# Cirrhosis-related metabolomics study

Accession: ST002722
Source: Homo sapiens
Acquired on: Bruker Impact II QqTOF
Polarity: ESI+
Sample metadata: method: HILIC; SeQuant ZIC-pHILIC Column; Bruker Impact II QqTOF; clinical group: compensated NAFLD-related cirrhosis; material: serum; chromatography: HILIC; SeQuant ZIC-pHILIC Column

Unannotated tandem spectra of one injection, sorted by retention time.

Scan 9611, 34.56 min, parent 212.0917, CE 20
212.0925, 999

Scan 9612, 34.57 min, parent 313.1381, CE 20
91.0539, 999
149.0206, 278
311.2013, 401

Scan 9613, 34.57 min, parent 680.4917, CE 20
607.3873, 221
663.4531, 999
664.4592, 513
665.4573, 149

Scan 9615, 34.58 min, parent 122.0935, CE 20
122.0952, 999

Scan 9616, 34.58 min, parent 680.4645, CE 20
607.3975, 125
663.4526, 999
664.4553, 392
665.4637, 135

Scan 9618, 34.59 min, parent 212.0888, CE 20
212.0932, 999

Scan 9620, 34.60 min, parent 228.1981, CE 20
67.0540, 392
81.0684, 551
83.0848, 501
95.0852, 999
109.1015, 622

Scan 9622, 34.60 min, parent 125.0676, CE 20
125.0688, 999

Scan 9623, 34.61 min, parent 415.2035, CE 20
119.0841, 999

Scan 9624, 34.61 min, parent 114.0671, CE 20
70.0654, 999
114.0655, 937

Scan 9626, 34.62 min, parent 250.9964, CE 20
196.9637, 602
223.9742, 963
241.9861, 999

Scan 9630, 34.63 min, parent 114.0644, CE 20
70.0654, 744
114.0650, 999

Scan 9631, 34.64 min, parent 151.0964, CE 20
95.0601, 999

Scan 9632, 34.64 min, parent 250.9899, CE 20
196.9645, 478
223.9751, 999
241.9864, 944
250.9868, 481

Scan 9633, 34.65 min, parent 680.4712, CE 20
607.3948, 203
608.3955, 86
663.4545, 999
664.4572, 486
665.4599, 114

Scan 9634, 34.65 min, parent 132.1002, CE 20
86.0958, 999

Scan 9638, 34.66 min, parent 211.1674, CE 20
89.0592, 999

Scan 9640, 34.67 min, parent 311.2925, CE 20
91.0543, 999
149.0228, 314

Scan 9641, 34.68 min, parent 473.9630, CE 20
464.9556, 696
473.9564, 999

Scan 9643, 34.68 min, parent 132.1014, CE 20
86.0960, 999

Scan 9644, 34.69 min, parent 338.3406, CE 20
90.0546, 999
338.3402, 906

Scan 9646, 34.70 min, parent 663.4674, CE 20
663.4588, 999

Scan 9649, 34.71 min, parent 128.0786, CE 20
84.0798, 999
93.0571, 960

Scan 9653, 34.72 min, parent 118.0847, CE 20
72.0802, 999

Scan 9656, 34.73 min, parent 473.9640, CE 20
464.9583, 999

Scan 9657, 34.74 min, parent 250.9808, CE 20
196.9642, 629
223.9743, 999
241.9865, 886

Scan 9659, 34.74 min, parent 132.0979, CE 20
86.0963, 999

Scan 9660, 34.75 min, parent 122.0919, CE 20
122.0949, 999

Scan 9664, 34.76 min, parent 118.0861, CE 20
72.0805, 999

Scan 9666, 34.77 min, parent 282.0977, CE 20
73.0280, 723
115.0390, 685
282.0998, 999

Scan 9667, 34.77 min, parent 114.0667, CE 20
70.0650, 999
114.0648, 701

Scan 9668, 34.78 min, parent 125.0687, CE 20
84.0430, 857
125.0699, 999

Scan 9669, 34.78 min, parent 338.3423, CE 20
90.0541, 820
338.3420, 999

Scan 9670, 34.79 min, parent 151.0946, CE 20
95.0598, 999

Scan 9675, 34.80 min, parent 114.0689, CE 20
70.0651, 495
114.0653, 999

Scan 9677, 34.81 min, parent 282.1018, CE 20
73.0277, 999

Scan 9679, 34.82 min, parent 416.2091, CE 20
119.0846, 999

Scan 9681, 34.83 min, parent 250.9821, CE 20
196.9642, 504
223.9749, 906
241.9855, 999

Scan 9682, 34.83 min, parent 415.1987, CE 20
119.0848, 999

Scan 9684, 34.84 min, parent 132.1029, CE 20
86.0963, 999

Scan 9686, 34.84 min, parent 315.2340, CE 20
91.0538, 999
149.0215, 328

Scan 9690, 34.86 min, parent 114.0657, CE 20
70.0649, 709
114.0655, 999

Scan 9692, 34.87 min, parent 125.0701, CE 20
84.0445, 626
125.0689, 999

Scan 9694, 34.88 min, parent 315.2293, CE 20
91.0542, 999
149.0214, 451
315.2291, 478

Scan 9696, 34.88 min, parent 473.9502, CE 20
473.9561, 999

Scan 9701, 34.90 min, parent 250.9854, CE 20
196.9643, 446
223.9752, 999
241.9855, 945
250.9861, 492

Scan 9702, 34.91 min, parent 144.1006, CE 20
98.0965, 999

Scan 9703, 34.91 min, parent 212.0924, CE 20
212.0935, 999

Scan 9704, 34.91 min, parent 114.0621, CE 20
70.0650, 665
114.0661, 999

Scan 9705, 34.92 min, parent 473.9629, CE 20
473.9515, 999

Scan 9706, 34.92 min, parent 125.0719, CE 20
84.0451, 785
125.0707, 999

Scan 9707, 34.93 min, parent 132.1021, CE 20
86.0958, 999

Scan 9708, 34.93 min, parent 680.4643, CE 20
551.3311, 81
607.3878, 229
608.3863, 83
663.4547, 999
664.4545, 472
665.4597, 111

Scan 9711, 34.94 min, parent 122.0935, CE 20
122.0958, 999

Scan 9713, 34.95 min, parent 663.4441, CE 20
663.4533, 999

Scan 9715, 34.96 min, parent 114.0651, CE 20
70.0650, 646
114.0659, 999

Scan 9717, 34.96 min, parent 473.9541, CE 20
473.9559, 999

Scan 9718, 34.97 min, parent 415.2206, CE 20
119.0847, 999

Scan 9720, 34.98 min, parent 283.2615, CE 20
73.0279, 999

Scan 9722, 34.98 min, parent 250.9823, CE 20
196.9637, 659
223.9742, 999
241.9855, 916
250.9853, 673

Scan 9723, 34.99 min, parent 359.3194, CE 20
163.0743, 999

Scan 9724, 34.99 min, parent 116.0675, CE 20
70.0650, 472
72.0805, 999
114.0654, 177

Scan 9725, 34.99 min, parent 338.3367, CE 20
90.0546, 999
338.3417, 999

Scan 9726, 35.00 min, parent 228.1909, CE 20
67.0533, 652
95.0845, 994
109.1008, 999

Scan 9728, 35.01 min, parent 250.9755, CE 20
196.9642, 455
223.9759, 999
241.9856, 860

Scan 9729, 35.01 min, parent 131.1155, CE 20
86.0963, 999

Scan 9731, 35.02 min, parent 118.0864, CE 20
72.0807, 999

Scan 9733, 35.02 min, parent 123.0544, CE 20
122.0955, 999
